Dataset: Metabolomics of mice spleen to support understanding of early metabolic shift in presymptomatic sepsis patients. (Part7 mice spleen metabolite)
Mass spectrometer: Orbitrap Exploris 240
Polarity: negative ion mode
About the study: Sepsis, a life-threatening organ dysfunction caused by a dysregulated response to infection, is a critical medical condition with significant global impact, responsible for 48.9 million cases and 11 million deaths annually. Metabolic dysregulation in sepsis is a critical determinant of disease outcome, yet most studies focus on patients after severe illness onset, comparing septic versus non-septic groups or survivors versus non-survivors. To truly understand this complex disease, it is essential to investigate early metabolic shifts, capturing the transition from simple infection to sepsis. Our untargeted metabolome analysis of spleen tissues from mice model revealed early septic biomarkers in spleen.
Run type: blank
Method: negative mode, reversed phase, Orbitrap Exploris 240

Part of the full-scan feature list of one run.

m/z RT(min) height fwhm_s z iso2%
130.940 7.77 2.4e4 18 - -
327.164 7.78 3.5e4 3 - -
256.868 7.78 3.4e4 3 - -
212.921 7.78 2.9e4 18 - -
410.865 7.78 2.3e4 7 - -
253.145 7.79 9.1e4 3 - -
452.923 7.79 6.1e4 41 - -
394.817 7.79 3.4e4 21 - -
598.779 7.79 2.7e4 3 - -
602.764 7.79 2.5e4 5 - -
193.087 7.80 8.9e4 3 - -
411.881 7.80 6.5e4 82 - -
754.740 7.80 6.1e4 23 - -
198.932 7.80 4.9e4 81 - -
392.894 7.80 4.2e4 22 - -
403.849 7.80 3.5e4 32 - -
483.792 7.80 3.4e4 7 - -
591.761 7.80 2.9e4 7 - -
302.874 7.80 2.3e4 5 - -
523.774 7.81 5.4e4 61 - -
265.148 7.81 3.9e4 16 - -
339.164 7.81 3.5e4 5 - -
410.812 7.81 3.4e4 37 - -
130.984 7.81 3.4e4 45 - -
778.711 7.81 3.1e4 9 - -
100.953 7.81 3.0e4 6 - -
154.974 7.81 2.9e4 7 - -
305.910 7.81 2.7e4 8 - -
309.173 7.82 4.8e4 9 - -
175.942 7.82 4.1e4 12 - -
673.742 7.82 2.9e4 10 - -
790.696 7.82 2.9e4 10 - -
94.917 7.82 2.4e4 3 - -
462.878 7.83 9.9e4 96 - -
676.797 7.83 7.4e4 70 - -
173.118 7.83 4.2e4 3 - -
654.804 7.83 3.3e4 5 - -
176.949 7.83 3.1e4 5 - -
342.854 7.84 3.8e4 84 - -
860.680 7.84 3.7e4 7 - -
221.842 7.84 2.9e4 16 - -
227.901 7.84 2.8e4 13 - -
229.145 7.85 9.6e4 4 - -
223.901 7.85 8.9e4 25 - -
102.934 7.85 7.2e4 9 - -
83.931 7.85 5.6e4 14 - -
284.878 7.85 4.3e4 16 - -
174.951 7.85 3.5e4 35 - -
143.932 7.85 3.4e4 20 - -
494.816 7.85 3.3e4 28 - -
86.947 7.85 3.2e4 14 - -
132.923 7.85 3.2e4 5 - -
201.867 7.85 3.0e4 24 - -
285.940 7.85 2.9e4 7 - -
124.891 7.85 2.7e4 5 - -
165.894 7.85 2.6e4 23 - -
630.765 7.85 2.5e4 4 - -
126.874 7.85 2.3e4 12 - -
315.229 7.86 5.5e4 3 - -
158.939 7.86 4.4e4 13 - -
474.781 7.86 4.4e4 38 - -
489.825 7.86 3.6e4 34 - -
305.870 7.86 3.4e4 36 - -
162.934 7.86 3.1e4 5 - -
221.954 7.86 3.1e4 12 - -
407.879 7.86 2.9e4 18 - -
747.692 7.88 5.0e4 64 - -
227.129 7.88 4.6e4 3 - -
251.938 7.88 3.0e4 12 - -
538.826 7.88 3.0e4 42 - -
219.951 7.89 8.1e4 17 - -
297.925 7.89 4.2e4 51 - -
624.754 7.89 4.2e4 74 - -
121.923 7.89 3.9e4 20 - -
165.844 7.89 3.8e4 9 - -
380.922 7.89 3.3e4 6 - -
184.890 7.89 3.0e4 6 - -
262.858 7.89 3.0e4 10 - -
507.876 7.89 2.9e4 19 - -
451.808 7.89 2.9e4 10 - -
270.971 7.89 2.7e4 10 - -
390.872 7.89 2.6e4 9 - -
228.897 7.89 2.5e4 3 - -
679.706 7.89 2.4e4 11 - -
686.752 7.90 1.0e5 30 - -
690.750 7.90 4.2e4 49 - -
766.695 7.90 3.9e4 12 - -
222.901 7.90 3.7e4 7 - -
678.796 7.90 3.7e4 16 - -
541.824 7.90 3.7e4 49 - -
793.691 7.90 3.7e4 12 - -
348.839 7.90 3.4e4 4 - -
217.872 7.90 3.1e4 10 - -
320.833 7.90 2.5e4 8 - -
260.917 7.91 4.9e4 24 - -
325.906 7.91 4.5e4 38 - -
594.837 7.91 3.2e4 5 - -
397.138 7.91 2.7e4 8 - -
690.695 7.91 2.7e4 3 - -
552.776 7.91 2.7e4 4 - -
294.954 7.92 4.9e4 72 - -
341.179 7.92 4.5e4 3 - -
207.968 7.92 4.5e4 21 - -
394.817 7.92 3.9e4 7 - -
188.888 7.92 3.4e4 10 - -
474.192 7.92 3.1e4 10 - -
187.889 7.92 3.0e4 6 - -
480.774 7.92 2.8e4 5 - -
102.934 7.93 7.8e4 7 - -
464.880 7.93 3.6e4 22 - -
305.860 7.93 3.5e4 96 - -
385.163 7.93 3.3e4 16 - -
539.825 7.93 3.2e4 28 - -
532.789 7.93 3.0e4 7 - -
87.925 7.93 3.0e4 21 - -
235.934 7.93 2.9e4 15 - -
171.886 7.94 4.1e4 10 - -
126.905 7.94 3.7e4 15 - -
330.899 7.94 3.4e4 31 - -
147.942 7.94 3.2e4 43 - -
388.890 7.94 3.0e4 45 - -
622.761 7.95 6.5e4 70 - -
724.703 7.95 5.0e4 23 - -
519.778 7.95 4.0e4 9 - -
344.864 7.95 3.6e4 9 - -
573.788 7.95 2.7e4 6 - -
223.951 7.95 2.7e4 20 - -
529.076 7.96 9.0e4 3 - -
622.707 7.96 6.6e4 50 - -
416.046 7.96 6.4e4 3 - -
422.104 7.96 6.2e4 5 - -
496.057 7.96 6.0e4 3 - -
309.172 7.96 5.8e4 6 - -
744.784 7.96 4.0e4 26 - -
515.823 7.96 4.0e4 24 - -
203.074 7.96 3.5e4 22 - -
305.910 7.96 3.4e4 7 - -
239.067 7.97 9.7e4 4 - -
211.134 7.97 4.8e4 3 - -
171.879 7.97 4.4e4 61 - -
669.749 7.97 3.5e4 40 - -
189.940 7.97 3.2e4 63 - -
180.067 7.98 7.0e4 3 - -
326.188 7.98 3.5e4 33 - -
488.779 7.98 3.0e4 14 - -
156.895 7.98 3.0e4 7 - -
520.910 7.98 2.9e4 11 - -
608.735 7.98 2.7e4 7 - -
148.939 7.98 2.6e4 12 - -
182.902 7.98 2.4e4 11 - -
223.901 8.00 9.7e4 5 - -
435.206 8.00 9.2e4 5 - -
402.867 8.00 4.2e4 46 - -
417.849 8.00 3.3e4 10 - -
426.829 8.01 4.7e4 78 - -
598.854 8.01 4.5e4 75 - -
104.929 8.01 4.4e4 40 - -
582.880 8.01 3.9e4 5 - -
202.929 8.01 3.8e4 9 - -
414.851 8.01 3.6e4 26 - -
557.813 8.01 3.4e4 7 - -
530.792 8.01 3.2e4 4 - -
145.935 8.01 3.1e4 7 - -
463.890 8.01 2.7e4 21 - -
75.009 8.01 2.5e4 19 - -
157.863 8.01 2.3e4 7 - -
145.924 8.02 9.4e4 5 - -
195.139 8.02 7.5e4 3 - -
241.914 8.02 5.9e4 13 - -
174.926 8.02 5.5e4 8 - -
416.077 8.02 5.1e4 5 - -
83.931 8.02 4.9e4 46 - -
346.863 8.02 4.0e4 55 - -
114.949 8.02 2.9e4 5 - -
271.874 8.02 2.6e4 3 - -
102.934 8.03 7.9e4 11 - -
397.139 8.03 4.9e4 13 - -
312.836 8.03 3.2e4 4 - -
617.767 8.03 3.0e4 5 - -
176.949 8.03 2.8e4 13 - -
473.996 8.04 4.3e4 7 - -
257.919 8.04 4.3e4 35 - -
481.793 8.04 2.9e4 26 - -
194.082 8.05 7.3e4 3 - -
471.837 8.05 6.9e4 76 - -
294.869 8.05 4.1e4 55 - -
380.922 8.05 3.9e4 30 - -
159.887 8.05 3.5e4 11 - -
464.880 8.05 3.1e4 23 - -
204.897 8.05 2.8e4 7 - -
594.837 8.05 2.4e4 8 - -
180.906 8.06 7.9e4 49 - -
476.831 8.06 6.5e4 80 - -
406.862 8.06 3.2e4 30 - -
488.808 8.06 2.6e4 5 - -
316.875 8.07 7.9e4 110 - -
487.994 8.07 5.5e4 3 - -
478.777 8.07 5.5e4 38 - -
191.932 8.07 5.4e4 19 - -
556.817 8.07 4.8e4 68 - -
539.825 8.07 4.4e4 6 - -
538.826 8.07 4.4e4 7 - -
175.910 8.07 4.4e4 57 - -
657.749 8.07 3.7e4 17 - -
327.906 8.07 3.7e4 35 - -
288.937 8.07 3.3e4 18 - -
219.950 8.08 7.5e4 18 - -
678.796 8.08 2.9e4 6 - -
124.891 8.08 2.7e4 9 - -
673.742 8.08 2.6e4 6 - -
601.324 8.09 8.9e4 3 - -
738.767 8.09 4.7e4 30 - -
302.874 8.09 3.5e4 13 - -
147.935 8.09 3.0e4 7 - -
285.853 8.09 3.0e4 7 - -
159.008 8.09 2.7e4 6 - -
518.831 8.09 2.7e4 9 - -
382.012 8.11 9.8e4 3 - -
336.007 8.11 6.3e4 3 - -
209.919 8.11 4.7e4 31 - -
270.971 8.11 4.3e4 44 - -
489.825 8.11 3.8e4 36 - -
343.893 8.11 3.4e4 4 - -
493.820 8.11 2.5e4 6 - -
598.780 8.11 2.4e4 11 - -
227.165 8.12 1.0e5 3 - -
394.085 8.12 6.4e4 3 - -
309.172 8.12 4.6e4 7 - -
418.093 8.12 4.5e4 3 - -
141.936 8.12 3.9e4 35 - -
404.114 8.12 3.8e4 3 - -
184.890 8.12 3.2e4 5 - -
494.814 8.12 2.5e4 10 - -
480.811 8.13 4.1e4 51 - -
666.842 8.13 3.1e4 6 - -
411.305 8.14 8.9e4 3 - -
660.824 8.14 4.8e4 53 - -
321.872 8.14 4.1e4 34 - -
266.896 8.14 3.8e4 64 - -
793.691 8.14 3.4e4 38 - -
117.000 8.14 3.3e4 18 - -
228.897 8.14 3.2e4 5 - -
312.172 8.14 3.0e4 22 - -
475.835 8.14 2.6e4 6 - -
256.921 8.15 3.5e4 7 - -
451.808 8.16 4.0e4 9 - -
222.901 8.17 5.0e4 47 - -
507.876 8.17 3.9e4 34 - -
102.957 8.17 3.4e4 3 - -
602.765 8.17 2.9e4 36 - -
290.890 8.17 2.8e4 5 - -
221.954 8.17 2.7e4 10 - -
134.895 8.18 9.9e4 4 - -
281.902 8.18 7.8e4 43 - -
127.942 8.18 5.1e4 22 - -
508.874 8.18 5.0e4 66 - -
385.163 8.18 4.0e4 19 - -
201.867 8.18 3.4e4 12 - -
186.853 8.18 3.3e4 3 - -
285.853 8.18 3.2e4 7 - -
394.817 8.18 3.0e4 5 - -
426.103 8.18 2.7e4 5 - -
187.873 8.18 2.5e4 11 - -
130.940 8.18 2.4e4 10 - -
163.897 8.19 9.3e4 49 - -
209.923 8.19 7.4e4 57 - -
190.933 8.19 6.5e4 71 - -
193.857 8.19 5.9e4 57 - -
121.904 8.19 5.6e4 11 - -
358.841 8.19 4.7e4 27 - -
158.939 8.19 4.3e4 47 - -
248.922 8.19 4.2e4 39 - -
146.884 8.19 3.2e4 22 - -
165.894 8.19 3.1e4 16 - -
407.878 8.19 3.1e4 8 - -
185.875 8.19 2.7e4 7 - -
535.807 8.19 2.6e4 7 - -
520.910 8.19 2.5e4 9 - -
236.920 8.19 2.3e4 5 - -
219.951 8.21 9.3e4 10 - -
295.137 8.21 4.6e4 8 - -
133.904 8.21 3.5e4 52 - -
357.922 8.21 3.0e4 45 - -
149.004 8.21 2.9e4 7 - -
188.888 8.21 2.7e4 9 - -
102.934 8.22 7.5e4 4 - -
458.862 8.22 4.4e4 56 - -
330.827 8.22 3.6e4 8 - -
320.833 8.22 3.2e4 9 - -
223.951 8.22 3.1e4 7 - -
233.890 8.22 3.0e4 9 - -
128.871 8.22 2.7e4 7 - -
466.796 8.22 2.6e4 7 - -
167.924 8.22 2.6e4 4 - -
539.825 8.22 2.5e4 7 - -
319.890 8.22 2.4e4 8 - -
362.941 8.23 5.5e4 74 - -
474.192 8.23 3.3e4 26 - -
274.960 8.23 3.1e4 9 - -
187.097 8.23 2.7e4 11 - -
556.791 8.23 2.4e4 7 - -
608.735 8.24 4.1e4 3 - -
355.849 8.24 3.9e4 36 - -
263.866 8.24 3.4e4 30 - -
305.870 8.24 3.2e4 16 - -
235.934 8.24 2.8e4 4 - -
240.855 8.24 2.6e4 4 - -
324.846 8.24 2.3e4 8 - -
384.861 8.25 8.6e4 104 - -
464.803 8.25 5.2e4 30 - -
175.962 8.25 4.4e4 66 - -
654.805 8.25 4.3e4 40 - -
218.952 8.25 3.2e4 19 - -
538.801 8.25 3.0e4 7 - -
437.222 8.25 2.9e4 6 - -
318.872 8.25 2.9e4 11 - -
392.894 8.25 2.8e4 9 - -
209.834 8.26 8.7e4 48 - -
410.812 8.26 4.2e4 23 - -
673.743 8.26 3.9e4 37 - -
284.878 8.26 3.9e4 11 - -
186.934 8.26 3.7e4 10 - -
124.891 8.26 3.6e4 9 - -
216.870 8.26 3.5e4 19 - -
89.941 8.26 3.5e4 9 - -
470.979 8.27 9.6e4 3 - -
530.792 8.27 4.7e4 41 - -
538.826 8.27 3.6e4 11 - -
305.860 8.27 3.5e4 19 - -
468.816 8.27 3.4e4 9 - -
738.767 8.28 4.1e4 36 - -
136.906 8.28 2.5e4 12 - -
488.779 8.28 2.4e4 5 - -
687.758 8.28 2.3e4 6 - -
541.824 8.29 4.3e4 36 - -
365.885 8.29 3.0e4 5 - -
102.934 8.30 6.9e4 6 - -
172.894 8.30 5.2e4 12 - -
257.176 8.30 4.2e4 3 - -
306.859 8.30 3.2e4 9 - -
204.018 8.31 5.3e4 68 - -
756.740 8.31 4.8e4 18 - -
294.880 8.31 3.6e4 49 - -
100.953 8.31 3.5e4 21 - -
333.865 8.31 3.4e4 17 - -
672.780 8.31 3.4e4 20 - -
152.978 8.31 2.6e4 6 - -
219.951 8.33 9.3e4 5 - -
216.864 8.33 7.9e4 47 - -
235.858 8.33 6.5e4 36 - -
526.851 8.33 5.7e4 56 - -
308.864 8.33 4.4e4 38 - -
608.736 8.33 3.9e4 29 - -
414.851 8.33 3.6e4 26 - -
582.881 8.33 3.5e4 18 - -
766.695 8.33 3.2e4 17 - -
678.797 8.33 3.2e4 18 - -
378.845 8.33 3.0e4 5 - -
233.890 8.33 2.9e4 7 - -
231.924 8.33 2.8e4 3 - -
236.920 8.33 2.5e4 5 - -
160.893 8.34 4.0e4 63 - -
544.819 8.34 4.0e4 47 - -
524.775 8.34 3.9e4 59 - -
176.949 8.34 3.4e4 5 - -
348.839 8.34 3.4e4 45 - -
156.895 8.34 3.1e4 6 - -
666.767 8.34 2.6e4 5 - -
126.905 8.34 2.5e4 7 - -
123.878 8.35 1.0e5 49 - -
556.764 8.35 5.8e4 67 - -
203.074 8.35 3.0e4 12 - -
213.873 8.36 9.4e4 49 - -
200.859 8.36 9.0e4 3 - -
143.932 8.36 5.2e4 46 - -
390.872 8.36 4.4e4 22 - -
131.944 8.36 4.2e4 27 - -
285.853 8.36 4.1e4 28 - -
119.033 8.36 3.9e4 24 - -
259.872 8.36 3.4e4 5 - -
515.824 8.36 3.3e4 5 - -
598.780 8.36 3.2e4 8 - -
191.946 8.36 3.0e4 9 - -
209.929 8.36 2.6e4 7 - -
220.945 8.36 2.3e4 7 - -
219.951 8.37 1.0e5 7 - -
378.918 8.37 1.0e5 59 - -
289.895 8.37 4.8e4 61 - -
679.705 8.37 3.9e4 26 - -
184.890 8.37 3.1e4 13 - -
114.949 8.37 3.1e4 5 - -
159.887 8.37 3.1e4 11 - -
161.894 8.38 5.3e4 61 - -
88.933 8.38 4.7e4 59 - -
778.711 8.38 3.2e4 8 - -
630.765 8.38 3.1e4 5 - -
124.891 8.38 2.9e4 9 - -
195.904 8.38 2.6e4 9 - -
102.934 8.39 8.1e4 9 - -
302.874 8.39 3.4e4 10 - -
